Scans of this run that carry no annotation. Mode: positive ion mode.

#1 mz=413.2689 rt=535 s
105.069,77.4|140.144,85.5|147.087,88.7|175.875,82.3|188.120,71.0|189.021,72.6|197.119,75.8|246.193,83.9|258.194,75.8|281.151,93.6|281.822,74.2|325.234,100.0|327.892,72.6|372.902,82.3

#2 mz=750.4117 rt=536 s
387.207,4.9|442.289,3.2|521.227,3.7|653.318,6.8|654.317,4.2|693.350,20.2|694.347,14.8|695.341,10.5|696.350,3.8|709.378,100.0|710.382,50.0|711.377,43.4|712.381,22.8|713.386,4.5

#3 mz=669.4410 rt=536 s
153.002,16.2|233.084,14.2|244.852,16.2|248.093,14.9|282.949,14.6|287.217,16.2|401.336,14.9|440.086,17.2|505.389,13.9|626.907,14.6|654.352,14.9|666.443,14.2|667.464,16.2|669.434,100.0

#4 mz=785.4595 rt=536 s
115.069,21.4|122.093,100.0|123.095,26.2|124.086,27.7|198.132,21.0|199.137,22.5|203.176,21.0|226.951,27.0|362.925,23.2|551.298,24.7|609.421,23.2|640.410,20.2|781.529,22.1|783.641,21.4

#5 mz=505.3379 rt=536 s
129.991,16.4|189.121,18.5|238.107,15.1|259.225,16.1|271.238,16.1|301.259,15.8|326.793,16.4|350.220,15.8|420.516,16.1|442.469,17.8|465.316,20.9|503.322,22.6|503.394,20.5|505.340,100.0

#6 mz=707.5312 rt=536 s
106.063,9.7|107.069,9.4|122.095,100.0|123.097,40.0|418.255,8.6|474.312,17.9|530.363,16.5|531.367,11.1|551.368,8.6|551.415,8.1|586.412,9.8|589.029,9.2|669.434,12.9|670.432,10.6

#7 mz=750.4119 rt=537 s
333.064,2.4|487.180,4.8|653.322,4.2|654.319,3.7|656.331,2.2|693.344,18.3|694.350,7.5|695.347,9.3|696.351,4.3|709.379,100.0|710.385,46.4|711.378,50.2|712.382,20.1|713.383,3.2

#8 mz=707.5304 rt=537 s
122.096,100.0|123.094,25.2|164.146,8.3|227.197,9.4|240.118,10.0|418.250,13.8|474.316,27.8|475.312,13.3|530.367,22.7|531.382,12.7|586.430,16.4|669.443,32.0|670.447,10.1|693.348,8.3

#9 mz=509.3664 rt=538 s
131.068,44.1|147.121,40.6|178.043,44.1|204.179,40.6|210.141,46.9|303.179,42.3|304.102,39.6|379.244,40.6|426.805,46.9|506.231,41.4|506.301,88.3|506.361,50.4|507.323,98.2|509.360,100.0

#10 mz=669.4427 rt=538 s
97.021,9.1|199.095,10.1|202.083,13.8|265.955,14.4|271.097,9.1|310.845,9.3|320.139,10.7|367.865,10.3|415.370,9.1|590.393,11.3|605.402,12.0|667.097,11.5|667.812,10.3|669.435,100.0

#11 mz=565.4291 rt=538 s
118.066,18.3|122.101,21.7|134.851,14.0|136.867,16.7|158.960,28.7|211.033,14.3|220.151,15.0|226.947,42.0|347.161,14.7|525.409,19.3|545.454,17.3|563.380,100.0|563.867,15.7|565.425,47.3

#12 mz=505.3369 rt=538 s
174.137,15.4|205.113,16.7|214.969,13.1|252.880,18.3|275.149,13.8|300.306,12.8|347.918,14.7|365.320,14.4|374.311,17.3|428.777,14.4|466.321,28.9|469.265,15.7|503.426,13.8|505.335,100.0

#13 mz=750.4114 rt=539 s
315.060,3.8|331.146,3.9|387.206,3.9|631.424,4.7|653.314,5.6|693.346,23.7|694.353,9.9|695.344,9.4|696.352,5.3|709.378,100.0|710.380,44.2|711.378,43.7|712.379,17.0|713.378,4.3

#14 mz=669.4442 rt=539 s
107.963,8.6|127.147,8.9|200.022,8.7|226.950,14.9|342.018,9.3|352.264,8.9|530.372,13.7|541.505,9.7|575.380,10.9|611.903,8.7|643.441,9.1|667.393,14.2|667.452,8.7|669.439,100.0

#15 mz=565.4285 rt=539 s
90.974,11.4|102.093,9.7|158.962,27.2|159.121,11.6|159.870,9.5|226.952,25.7|261.258,9.5|287.150,10.1|303.217,9.7|525.401,9.9|562.371,9.7|563.289,10.3|563.372,100.0|565.423,26.8

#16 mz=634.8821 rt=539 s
68.987,24.6|105.007,28.4|108.083,25.1|116.996,26.1|158.962,78.2|181.103,23.7|226.949,100.0|254.114,27.5|362.185,32.7|419.241,34.1|474.329,28.4|510.364,24.6|517.412,24.6|631.430,32.2

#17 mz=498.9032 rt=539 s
121.087,26.8|124.864,43.8|158.965,100.0|170.077,34.0|183.095,33.3|187.071,31.4|213.100,31.4|220.227,27.4|258.175,28.1|266.109,29.4|356.682,29.4|387.228,27.4|457.363,26.8|479.195,30.7

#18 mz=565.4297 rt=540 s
90.975,13.8|122.098,18.2|158.963,13.5|185.110,12.7|194.904,14.9|208.982,13.5|226.949,13.2|230.917,14.1|260.079,12.7|282.267,20.9|524.392,16.5|525.408,15.4|559.107,15.1|563.372,100.0

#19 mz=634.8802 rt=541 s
158.963,72.4|164.103,33.6|226.948,100.0|227.189,33.6|250.053,38.1|362.195,37.3|419.255,82.1|474.306,50.7|498.882,38.1|546.784,34.3|553.301,64.9|567.402,34.3|592.436,45.5|593.482,34.3

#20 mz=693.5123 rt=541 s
81.029,39.3|99.110,40.0|108.079,100.0|226.955,67.1|347.057,37.9|383.368,37.9|554.359,39.3|609.395,44.3|647.468,41.4|649.475,38.6|650.357,56.4|667.457,38.6|672.753,47.9|691.445,87.2

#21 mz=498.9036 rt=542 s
90.957,44.6|139.077,44.6|158.962,100.0|162.932,46.5|175.147,50.5|184.891,45.6|220.133,54.4|223.148,43.6|226.947,62.4|370.895,47.5|431.242,47.5|456.330,46.5|496.334,49.5|497.389,96.0

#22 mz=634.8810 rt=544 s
92.978,14.6|121.103,15.6|128.947,16.2|140.057,15.0|146.094,14.6|158.964,100.0|182.058,16.2|224.931,14.6|226.951,87.3|311.305,15.6|415.232,15.3|418.245,19.1|419.257,17.5|587.403,16.9

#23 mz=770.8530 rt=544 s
108.080,36.1|118.097,24.0|123.098,17.9|155.047,19.8|158.962,31.6|161.098,17.9|182.186,18.6|185.116,20.2|214.133,20.9|226.951,100.0|282.853,21.3|355.075,20.9|529.191,18.6|633.444,19.0

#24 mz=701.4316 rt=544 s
158.963,60.4|226.949,96.1|244.142,23.3|497.285,38.4|589.305,38.0|590.298,59.3|601.303,27.9|629.338,36.4|644.353,62.4|645.366,100.0|646.371,40.7|647.383,22.9|699.489,30.6|701.431,59.7

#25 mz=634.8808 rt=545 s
96.002,22.9|121.072,24.3|129.984,22.4|158.960,100.0|208.844,27.1|218.927,24.3|226.953,53.3|271.169,24.8|287.146,28.1|350.190,23.8|389.071,22.9|531.184,25.2|595.483,25.2|632.450,26.2

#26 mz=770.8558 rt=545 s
108.080,41.8|122.094,41.8|129.991,35.1|145.040,38.1|158.967,34.3|163.115,36.6|226.949,100.0|227.947,37.3|454.113,35.1|509.353,35.8|584.743,38.8|591.389,35.8|693.431,35.1|767.471,36.6

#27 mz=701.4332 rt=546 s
134.999,29.8|158.961,50.8|226.950,100.0|439.191,32.5|496.804,29.3|497.271,34.5|559.366,29.8|590.297,54.4|645.370,53.4|646.356,38.7|659.446,39.3|672.944,31.9|699.450,40.8|701.437,82.7

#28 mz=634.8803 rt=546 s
158.961,62.7|188.098,23.5|216.126,24.0|226.949,100.0|230.929,25.5|256.024,22.5|283.294,23.5|436.253,25.0|441.210,22.5|496.861,23.5|527.452,22.5|591.455,27.4|592.451,29.9|632.446,31.9

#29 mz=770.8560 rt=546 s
85.957,25.5|108.082,45.8|219.176,29.2|221.182,23.6|226.952,100.0|252.870,22.2|284.908,23.1|294.936,24.1|326.135,22.7|366.949,22.7|419.252,25.0|430.915,26.9|509.330,25.5|768.033,24.5

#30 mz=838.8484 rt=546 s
129.982,39.0|158.962,82.9|205.193,38.4|219.153,34.3|226.947,100.0|279.095,33.6|291.225,36.3|362.924,60.3|379.907,32.2|430.912,74.7|431.940,32.2|511.277,32.2|584.906,35.6|597.893,43.8

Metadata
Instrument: maXis
Run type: standard
Extract: methanol
Dose: 10 µM
Study: NIH Pharmacologically Active Library
